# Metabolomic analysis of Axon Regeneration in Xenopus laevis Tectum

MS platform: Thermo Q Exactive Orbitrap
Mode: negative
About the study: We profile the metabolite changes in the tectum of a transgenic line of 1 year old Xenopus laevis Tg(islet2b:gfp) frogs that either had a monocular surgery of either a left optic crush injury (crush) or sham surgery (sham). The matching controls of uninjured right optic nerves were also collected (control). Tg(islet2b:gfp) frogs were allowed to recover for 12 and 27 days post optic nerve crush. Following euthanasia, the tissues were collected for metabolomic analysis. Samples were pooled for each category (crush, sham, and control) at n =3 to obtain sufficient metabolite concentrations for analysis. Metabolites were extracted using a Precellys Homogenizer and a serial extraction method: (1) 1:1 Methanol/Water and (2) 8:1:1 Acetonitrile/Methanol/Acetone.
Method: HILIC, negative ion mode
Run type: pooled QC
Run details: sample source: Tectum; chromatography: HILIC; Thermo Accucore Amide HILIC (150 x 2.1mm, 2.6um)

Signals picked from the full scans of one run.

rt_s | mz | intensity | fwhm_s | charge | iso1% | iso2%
166 | 281.0993 | 1.0e5 | 27 | - | - | -
166 | 90.9933 | 1.0e5 | 10 | - | - | -
166 | 154.8679 | 8.5e4 | 23 | - | - | -
166 | 208.9635 | 5.9e4 | 25 | - | - | -
167 | 84.9499 | 5.4e5 | 8 | - | - | -
167 | 256.0496 | 4.5e5 | 24 | - | - | -
167 | 302.0651 | 2.5e5 | 15 | - | - | -
167 | 254.0802 | 2.3e5 | 30 | - | - | -
167 | 135.0329 | 2.2e5 | 5 | - | - | -
167 | 132.8668 | 1.8e5 | 7 | - | - | -
167 | 135.9700 | 1.8e5 | 17 | - | - | -
167 | 206.0125 | 1.5e5 | 64 | - | - | -
167 | 134.8639 | 1.5e5 | 10 | - | - | -
167 | 304.0622 | 9.3e4 | 9 | - | - | -
167 | 135.0339 | 7.3e4 | 18 | - | - | -
167 | 172.0655 | 7.1e4 | 12 | - | - | -
167 | 327.0240 | 6.5e4 | 24 | - | - | -
167 | 162.9021 | 6.3e4 | 28 | - | - | -
168 | 188.8970 | 3.0e5 | 4 | - | - | -
168 | 91.0112 | 9.3e4 | 10 | - | - | -
169 | 132.9225 | 8.9e5 | 12 | - | - | -
169 | 218.0932 | 8.1e5 | 31 | - | - | -
169 | 173.0844 | 7.6e5 | 9 | - | - | -
169 | 208.0643 | 7.5e5 | 25 | - | - | -
169 | 135.8938 | 7.3e5 | 7 | - | - | -
169 | 193.8151 | 6.0e5 | 13 | - | - | -
169 | 155.8648 | 5.3e5 | 29 | - | - | -
169 | 132.8992 | 3.6e5 | 10 | - | - | -
169 | 190.8940 | 2.2e5 | 12 | - | - | -
169 | 345.1836 | 1.9e5 | 23 | - | - | -
169 | 160.9347 | 1.6e5 | 23 | - | - | -
169 | 157.9001 | 1.5e5 | 9 | - | - | -
169 | 391.1894 | 1.4e5 | 16 | 1 | 34 | -
169 | 258.0467 | 1.3e5 | 18 | - | - | -
169 | 167.9311 | 1.2e5 | 24 | - | - | -
169 | 102.9556 | 1.1e5 | 42 | - | - | -
169 | 182.8787 | 1.0e5 | 21 | - | - | -
169 | 307.9903 | 8.6e4 | 27 | - | - | -
169 | 164.0039 | 8.3e4 | 7 | - | - | -
169 | 156.8649 | 7.7e4 | 15 | - | - | -
